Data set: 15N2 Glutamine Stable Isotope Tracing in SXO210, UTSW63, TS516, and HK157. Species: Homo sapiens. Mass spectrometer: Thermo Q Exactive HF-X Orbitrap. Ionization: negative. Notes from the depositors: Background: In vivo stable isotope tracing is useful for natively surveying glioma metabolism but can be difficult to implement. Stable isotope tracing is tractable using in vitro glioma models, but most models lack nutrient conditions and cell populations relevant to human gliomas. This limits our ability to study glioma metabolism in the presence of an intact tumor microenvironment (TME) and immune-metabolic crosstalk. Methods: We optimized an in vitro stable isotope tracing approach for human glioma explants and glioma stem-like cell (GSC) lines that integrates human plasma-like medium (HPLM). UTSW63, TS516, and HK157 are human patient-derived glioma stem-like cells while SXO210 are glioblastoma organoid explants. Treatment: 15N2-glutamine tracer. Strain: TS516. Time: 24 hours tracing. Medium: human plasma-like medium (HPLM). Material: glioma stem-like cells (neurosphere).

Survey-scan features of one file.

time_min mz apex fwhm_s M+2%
2.28 168.949 1.1e5 35 -
2.30 160.015 2.0e5 50 -
2.30 200.912 8.7e4 133 -
2.30 182.019 7.3e4 95 -
2.30 101.042 4.8e4 41 -
2.30 113.061 3.8e4 13 -
2.32 124.996 1.2e5 17 -
2.32 384.831 6.2e4 34 -
2.32 174.963 3.8e4 41 -
2.34 164.049 4.7e4 37 -
2.36 124.974 2.0e5 26 -
2.36 125.024 1.7e5 18 -
2.36 135.986 6.8e4 38 -
2.36 108.983 6.1e4 35 -
2.36 172.015 4.1e4 17 -
2.36 182.964 3.6e4 10 -
2.37 94.997 1.3e5 15 -
2.37 87.020 1.2e5 94 -
2.37 125.002 8.6e4 7 -
2.37 212.027 8.1e4 58 -
2.37 105.017 6.1e4 14 -
2.37 385.109 5.5e4 14 -
2.37 141.013 3.6e4 8 -
2.39 134.007 5.2e4 22 -
2.41 166.016 7.8e4 25 -
2.41 244.982 5.6e4 44 -
2.41 74.962 5.1e4 77 -
2.41 94.005 3.9e4 20 -
2.41 76.971 3.7e4 5 -
2.43 152.939 1.1e5 87 -
2.43 168.994 6.1e4 19 -
2.43 384.834 5.1e4 16 -
2.43 202.907 4.2e4 40 -
2.43 117.055 3.7e4 20 -
2.45 100.961 2.7e5 11 -
2.45 124.996 1.4e5 16 -
2.45 168.913 8.3e4 86 -
2.45 278.845 3.7e4 13 -
2.45 134.925 3.7e4 8 -
2.47 166.054 7.1e5 30 -
2.47 241.083 3.5e5 27 -
2.47 125.035 2.7e5 25 -
2.47 96.977 2.6e5 7 -
2.47 160.935 5.9e4 55 -
2.47 154.936 4.1e4 49 -
2.47 161.994 3.8e4 44 -
2.47 304.078 3.6e4 22 -
2.49 301.104 7.2e4 28 -
2.51 139.007 8.2e4 20 -
2.51 120.020 3.9e4 52 -
2.51 214.028 3.8e4 15 -
2.53 279.056 5.2e4 27 -
2.53 131.071 4.9e4 41 -
2.53 257.239 3.6e4 7 -
2.55 187.026 4.2e4 47 -
2.57 277.059 1.1e5 27 -
2.59 113.061 4.3e4 18 -
2.63 242.985 1.5e5 232 -
2.63 116.934 1.0e5 30 -
2.63 214.939 9.6e4 96 -
2.63 212.030 5.3e4 12 -
2.63 242.086 4.6e4 14 -
2.65 192.957 2.6e5 106 -
2.65 125.025 2.1e5 19 -
2.65 93.009 2.0e5 178 -
2.65 124.973 1.6e5 15 -
2.65 184.938 1.1e5 90 -
2.65 194.937 9.7e4 102 -
2.65 385.112 5.6e4 40 -
2.65 180.926 4.5e4 12 -
2.65 168.050 4.4e4 98 -
2.65 212.874 4.0e4 37 -
2.65 155.037 3.9e4 35 -
2.65 393.060 3.8e4 18 -
2.65 110.024 3.6e4 21 -
2.65 156.944 3.6e4 18 -
2.67 114.936 2.4e5 32 -
2.67 220.887 1.2e5 89 -
2.67 233.041 5.9e4 102 -
2.67 180.952 5.0e4 86 -
2.67 171.031 4.1e4 32 -
2.69 205.026 8.2e4 51 -
2.69 116.962 4.9e4 66 -
2.69 173.118 3.8e4 20 -
2.71 136.044 7.2e4 40 -
2.71 73.041 6.8e4 40 -
2.71 220.944 6.0e4 56 -
2.71 223.099 5.5e4 54 -
2.71 155.037 4.4e4 16 -
2.71 340.203 4.3e4 76 -
2.71 212.038 4.1e4 85 -
2.71 165.078 3.9e4 12 -
2.73 224.861 8.7e4 6 -
2.73 141.048 4.3e4 63 -
2.73 186.041 4.0e4 95 -
2.73 141.937 3.6e4 19 -
2.74 150.988 4.8e4 39 -
2.74 230.032 4.5e4 8 -
2.74 168.999 3.9e4 14 -
2.76 169.030 1.1e5 40 -
2.76 214.028 4.2e4 72 -
2.76 144.975 3.8e4 49 -
2.78 96.977 2.9e5 30 -
2.78 246.057 7.2e4 88 -
2.78 190.895 6.2e4 56 -
2.78 136.012 4.0e4 30 -
2.78 91.040 3.8e4 39 -
2.78 726.545 3.7e4 26 -
2.78 204.970 3.6e4 40 -
2.80 125.025 2.1e5 11 -
2.80 94.998 1.8e5 26 -
2.80 212.078 1.4e5 34 -
2.80 166.016 6.9e4 13 -
2.80 109.025 6.4e4 41 -
2.80 173.515 6.0e4 23 -
2.80 174.964 5.6e4 33 -
2.80 164.049 5.0e4 43 -
2.80 887.565 3.9e4 26 -
2.82 105.920 1.9e5 8 -
2.82 212.016 1.2e5 60 -
2.82 103.921 7.5e4 8 -
2.82 101.079 6.0e4 40 -
2.82 78.967 5.2e4 59 -
2.82 125.006 5.0e4 30 -
2.82 246.890 4.9e4 75 -
2.82 367.046 4.0e4 126 -
2.84 129.030 6.9e4 23 -
2.84 74.025 5.4e4 41 -
2.84 101.923 5.3e4 7 -
2.84 124.991 5.0e4 62 -
2.84 162.982 4.5e4 25 -
2.84 186.933 4.4e4 94 -
2.84 94.005 4.1e4 12 -
2.84 254.874 3.8e4 46 -
2.84 197.958 3.6e4 23 -
2.86 134.973 3.2e5 105 -
2.86 150.947 6.4e4 113 -
2.86 108.983 6.3e4 29 -
2.86 185.006 6.2e4 22 -
2.86 184.964 5.8e4 16 -
2.86 384.833 5.0e4 15 -
2.86 222.975 4.9e4 63 -
2.86 135.045 4.4e4 14 -
2.86 117.056 4.2e4 13 -
2.86 222.015 3.9e4 5 -
2.88 135.986 6.7e4 26 -
2.88 244.905 5.3e4 48 -
2.88 160.999 4.9e4 133 -
2.88 136.970 4.5e4 30 -
2.88 142.004 4.2e4 68 -
2.88 158.126 3.8e4 25 -
2.88 305.033 3.7e4 43 -
2.90 223.031 6.2e4 50 -
2.90 114.980 4.0e4 22 -
2.92 72.993 6.3e5 56 -
2.92 174.962 5.2e4 41 -
2.94 168.066 2.6e5 18 -
2.94 94.998 1.8e5 11 -
2.94 169.030 1.0e5 11 -
2.94 375.030 6.2e4 33 -
2.94 391.004 5.8e4 35 -
2.94 188.939 5.7e4 54 -
2.94 214.145 5.6e4 32 -
2.94 198.965 5.5e4 37 -
2.94 102.056 4.2e4 25 -
2.94 313.078 4.0e4 28 -
2.94 180.926 3.6e4 12 -
2.96 150.056 5.6e4 19 -
2.96 385.112 5.0e4 9 -
2.96 155.037 3.8e4 8 -
2.98 186.997 1.7e5 83 -
2.98 212.078 1.3e5 7 -
2.98 212.015 1.1e5 102 -
2.98 143.991 5.2e4 55 -
3.00 270.880 5.4e4 76 -
3.00 384.832 5.4e4 16 -
3.00 181.009 5.3e4 69 -
3.00 245.021 4.0e4 56 -
3.00 282.252 3.7e4 40 -
3.02 124.973 2.3e5 7 -
3.02 94.963 1.8e5 7 -
3.02 156.001 1.5e5 148 -
3.02 101.042 5.9e4 27 -
3.02 157.006 4.3e4 18 -
3.02 885.550 4.1e4 46 -
3.04 254.961 1.0e5 64 -
3.04 150.002 5.5e4 9 -
3.04 221.154 3.9e4 11 -
3.04 199.134 3.7e4 8 -
3.04 115.920 3.6e4 11 -
3.06 152.986 6.2e4 12 -
3.06 185.082 6.1e4 25 -
3.06 101.080 4.8e4 7 -
3.06 154.936 4.5e4 41 -
3.08 270.935 1.0e5 67 -
3.08 196.900 6.0e4 27 -
3.08 198.014 5.1e4 54 -
3.08 115.003 3.7e4 9 -
3.10 92.928 1.3e5 134 -
3.10 157.989 1.1e5 105 -
